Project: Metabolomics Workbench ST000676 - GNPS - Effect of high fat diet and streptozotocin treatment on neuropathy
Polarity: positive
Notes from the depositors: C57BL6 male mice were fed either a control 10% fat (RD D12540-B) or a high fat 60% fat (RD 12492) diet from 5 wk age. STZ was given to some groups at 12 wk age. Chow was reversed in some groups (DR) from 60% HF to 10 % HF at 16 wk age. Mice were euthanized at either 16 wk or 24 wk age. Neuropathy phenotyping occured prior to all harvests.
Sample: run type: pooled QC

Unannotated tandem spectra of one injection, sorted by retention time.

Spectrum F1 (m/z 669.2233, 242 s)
# mz	Relative intensity
669.2281	47
616.1801	13
596.3712	30
279.0926	5
219.1739	100
59.0623	9

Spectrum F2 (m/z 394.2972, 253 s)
# mz	Relative intensity
394.2969	100
377.3513	2
377.3235	7
359.3397	2
359.3016	2
282.1640	2
281.1589	1
169.0378	6
168.0340	3
152.0389	3
152.0279	5
151.0275	33
150.0269	21
149.0228	17
72.0927	3

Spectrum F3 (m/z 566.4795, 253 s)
# mz	Relative intensity
369.3528	100
88.1120	26

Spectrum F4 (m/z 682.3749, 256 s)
# mz	Relative intensity
665.3484	90
641.2772	100
640.3175	6
622.1916	5
545.2526	14
531.2744	18
441.1925	14
429.1953	5
411.1814	11
307.1173	9
279.1230	8
237.1621	13
235.1490	5
133.0638	13
119.0846	13

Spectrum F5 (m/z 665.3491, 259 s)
# mz	Relative intensity
665.3502	100
630.4736	1
629.4437	1
621.2579	1
607.4623	1
605.2898	1
605.2670	1
545.2551	6
531.2864	5
441.1969	1
441.1801	3
429.1963	8
413.2627	1
413.1914	2
411.1838	12
307.1234	6
301.1411	1
295.1297	1
279.1249	10
275.1622	1
261.1122	1
237.1627	20
235.1464	5
195.1161	1
133.0634	14
119.0851	13

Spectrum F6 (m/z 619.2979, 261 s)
# mz	Relative intensity
619.2949	100
589.3339	1
589.2842	10
563.2487	3
563.2256	2
560.1895	1
533.2266	1
533.1937	1
507.1690	1
417.2169	1
361.1550	2
117.0072	3

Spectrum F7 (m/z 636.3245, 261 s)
# mz	Relative intensity
636.3243	15
619.2961	100
589.2879	10

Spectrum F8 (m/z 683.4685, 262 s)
# mz	Relative intensity
666.3477	100
642.2841	56
641.2606	7
637.1622	4
623.3376	6
623.2836	4
623.1932	5
546.2697	8
546.2498	4
532.2910	19
532.2612	6
531.2742	4
442.2097	4
442.1869	11
412.1856	13
307.1204	5
301.1409	7
238.1708	5
237.1601	9
235.1396	4
134.0666	4
133.0636	6
119.0845	12
88.1118	6
59.0624	10

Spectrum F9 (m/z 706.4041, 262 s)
# mz	Relative intensity
706.4044	100
689.7402	2
689.4421	3
671.4827	2
671.4122	2
660.1420	2
646.1749	5
591.5844	1
470.3104	1
428.4052	2
428.2797	5
427.2881	7
413.2659	8
377.2404	1
371.2472	1
367.3198	3
345.2596	1
316.1879	4
302.1466	3
301.1460	2
301.1240	1
281.2665	1
277.2111	1
184.0725	2
167.0300	1
88.1120	14

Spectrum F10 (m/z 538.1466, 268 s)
# mz	Relative intensity
538.1497	57
521.1208	53
503.1104	12
480.2574	4
397.3692	5
299.0620	21
297.0829	14
281.0519	84
223.0636	100
207.0325	33

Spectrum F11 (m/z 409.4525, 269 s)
# mz	Relative intensity
409.4525	100
392.2880	36
280.1635	4
279.1630	2
168.0367	3
167.0327	6
150.0255	21
149.0226	40

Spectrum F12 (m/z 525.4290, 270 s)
# mz	Relative intensity
525.4304	100
508.5266	2
508.4327	2
508.3372	6
508.2831	3
507.3690	3
507.3475	5
490.4094	5
490.2027	4
484.3513	1
484.3383	5
465.3576	2
457.3273	4
421.3694	2
405.2316	9
379.3737	3
316.9402	1
307.1698	3
301.1389	3
191.1048	2
185.0773	5
184.0730	10
127.1097	2
125.0010	1
89.0556	1
59.0618	28

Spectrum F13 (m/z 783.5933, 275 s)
# mz	Relative intensity
783.5920	100
766.5707	45
748.5723	5
498.2901	57
480.2772	96
464.2880	8
462.2685	27
393.3000	7
355.2621	5
337.2535	7

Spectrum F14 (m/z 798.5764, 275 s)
# mz	Relative intensity
798.5668	100
780.5590	32
391.2856	70
279.1591	5
184.0727	9
167.0324	3
149.0226	9

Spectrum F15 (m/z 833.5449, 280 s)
# mz	Relative intensity
833.5436	100
704.3911	8
648.3305	7
592.2666	12
486.2199	4
417.1597	92
219.1738	8

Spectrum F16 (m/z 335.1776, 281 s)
# mz	Relative intensity
335.1779	100
305.1704	3
300.2164	4
300.1540	2
283.1532	1
283.1423	3
281.1402	2
281.1177	4
279.1120	19
277.1362	3
271.2074	23
261.1141	5
256.9581	6
256.1856	2
249.0973	1
243.1743	9
228.8936	1
225.0714	2
223.0504	7
215.1528	1
213.1635	7
209.0756	1
205.0392	4
197.1359	1
197.1220	1
193.0407	2
191.1137	1
159.0774	2
154.0900	2
149.0246	6
121.0991	2
59.0672	2
57.0738	2

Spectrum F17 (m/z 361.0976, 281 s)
# mz	Relative intensity
361.0961	100
326.2010	3
305.1371	1
305.1150	3
305.0387	13
305.0230	6
302.1392	5
301.1398	10
297.1178	3
279.1370	4
279.1133	11
278.2369	2
267.1180	2
249.0673	6
241.0636	4
240.9869	1
229.0032	4
223.0523	20
215.1450	5
205.0415	4
205.0317	1
199.1444	1
164.0870	5
163.0819	3
163.0698	1
159.0782	3
149.0338	2
147.0210	5
141.0680	3
129.0117	2
128.9503	1
117.0086	2
91.0526	4
59.0604	2
57.0726	2

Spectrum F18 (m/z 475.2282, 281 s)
# mz	Relative intensity
475.2278	72
419.1654	100
418.1628	32
363.1024	6
147.0196	6

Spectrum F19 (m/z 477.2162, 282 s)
# mz	Relative intensity
477.2223	8
417.1609	100
361.0985	42
335.1781	57
305.0338	16
279.1149	29
271.2051	19
243.1753	4
223.0517	15
215.1422	10

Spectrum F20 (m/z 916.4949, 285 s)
# mz	Relative intensity
916.4930	7
638.3385	39
621.3115	100
565.2471	10
509.1812	6

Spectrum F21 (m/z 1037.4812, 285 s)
# mz	Relative intensity
1037.4683	67
639.3365	5
622.3228	4
621.3125	100
565.2501	16
509.1762	6
417.1575	18

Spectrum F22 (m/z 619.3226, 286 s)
# mz	Relative intensity
509.1989	37
418.1804	100
337.1584	90

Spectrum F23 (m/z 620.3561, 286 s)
# mz	Relative intensity
602.4869	8
602.4638	7
602.4414	11
584.4714	6
565.2469	98
555.2782	16
537.2504	17
525.2543	5
525.2153	17
509.1903	100
453.1190	33
415.1425	23
352.2491	34
335.1785	19
334.2473	6
315.0090	12
309.2415	5
295.2317	5
279.1099	12
271.1999	9
223.0546	6
184.0736	26
143.0882	5
104.1056	6

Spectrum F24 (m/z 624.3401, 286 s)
# mz	Relative intensity
568.2585	83
567.2559	25
512.1948	100
511.1928	60
510.1890	12
456.1306	23
455.1278	21
454.1281	8
436.1657	4
435.1601	5
338.1863	6
337.1852	10
336.1836	11
335.1741	5
282.1261	4
281.1215	10
280.1182	11
279.1148	6
273.2100	5
272.2085	7
225.0559	6
224.0562	10
223.0518	7
216.1467	5

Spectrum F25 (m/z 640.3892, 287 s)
# mz	Relative intensity
623.3182	100
622.3174	8
567.2558	30
566.2542	10
511.1931	23
510.1905	17
455.1311	7
454.1279	6
337.1849	5
336.1822	6
280.1189	4

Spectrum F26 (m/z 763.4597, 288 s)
# mz	Relative intensity
763.4498	73
721.3257	4
721.2945	8
703.3379	7
703.3008	44
643.2928	10
621.3058	7
143.1538	100
143.1174	18

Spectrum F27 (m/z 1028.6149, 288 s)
# mz	Relative intensity
1028.6219	21
638.3394	54
621.3123	100
565.2496	6

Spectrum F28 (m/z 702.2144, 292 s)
# mz	Relative intensity
702.2172	100
685.1931	3
667.1830	11
643.2951	8
519.1449	3
445.1224	31
429.0913	29
371.1018	48
355.0717	39
341.0200	16
315.0948	2
297.0836	7
281.0520	10
267.0008	6
223.0635	9
184.0733	3

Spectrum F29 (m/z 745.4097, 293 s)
# mz	Relative intensity
745.4084	100
728.5460	2
728.4882	4
644.2964	51
643.2998	14
219.1752	5
184.0736	9
125.1074	44
59.0616	2

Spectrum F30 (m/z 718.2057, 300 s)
# mz	Relative intensity
718.2033	22
616.1774	100
184.0726	6

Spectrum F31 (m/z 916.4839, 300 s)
# mz	Relative intensity
916.4924	17
638.3392	39
621.3131	100
565.2490	8
279.1594	6

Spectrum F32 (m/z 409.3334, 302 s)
# mz	Relative intensity
409.3356	37
392.2895	100
321.2500	5
280.1621	9
279.1563	5
262.1509	5
168.0374	6
167.0338	17
151.0743	5
150.0256	45
149.0225	96

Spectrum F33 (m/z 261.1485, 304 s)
# mz	Relative intensity
244.2006	26
244.0926	26
201.0555	48
178.9523	23
160.0379	43
160.0026	11
141.0002	25
139.9998	35
128.9574	19
111.0130	18
99.9766	17
98.9774	100

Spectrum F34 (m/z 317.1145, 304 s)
# mz	Relative intensity
317.1165	100
300.2466	8
282.1762	8
274.9785	3
264.2329	1
258.2504	2
256.9739	11
256.9598	5
254.9845	3
234.0858	1
213.0070	3
188.0853	3
176.0924	2
128.9527	6
98.9732	2
88.1164	1

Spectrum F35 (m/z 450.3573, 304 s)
# mz	Relative intensity
433.3307	100
415.3543	33
409.3677	35
391.2810	5
307.1937	6
293.1671	5
289.1792	4
275.1588	5
205.1239	5
151.0739	5
149.0237	14
141.1636	4
127.1448	5
85.1032	4
71.0855	8
60.0650	15
59.0624	96
57.0739	5

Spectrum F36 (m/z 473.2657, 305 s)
# mz	Relative intensity
473.2607	100
417.1829	2
417.1747	4
417.1521	30
414.2728	9
413.2761	14
410.9335	2
386.3160	4
366.9223	2
361.1689	3
361.1568	3
361.1018	9
239.2469	2
195.0595	2
194.0898	3
165.0287	5
147.0175	5
88.1111	1
59.0611	18

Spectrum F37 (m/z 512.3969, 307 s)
# mz	Relative intensity
512.4036	100
495.3806	29
495.3406	9
477.3516	4
449.3775	11
449.3567	16
435.3451	78
431.3470	6
421.3679	15
419.3618	4
417.3487	5
417.3321	15
407.3537	46
399.3224	5
391.3634	24
389.3413	16
381.3232	5
379.3490	4
375.3295	17
373.3552	11
371.3324	4
363.3268	5
357.3015	4
351.3322	7
335.3436	10
165.0521	4
141.0528	4
125.0592	4

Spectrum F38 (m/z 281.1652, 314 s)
# mz	Relative intensity
281.1642	24
207.0919	19
206.0884	8
205.0861	4
151.0278	100
150.0259	81
149.0216	60

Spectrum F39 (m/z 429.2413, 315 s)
# mz	Relative intensity
429.2434	100
412.3239	2
411.3458	3
383.3411	2
191.1073	2
179.1045	1
177.0910	1
165.0900	20
163.1049	3
88.1112	1
83.0846	1
59.0664	2

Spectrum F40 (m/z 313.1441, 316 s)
# mz	Relative intensity
313.1414	61
271.9510	6
205.0811	29
149.0238	100
91.0556	66
81.0749	4
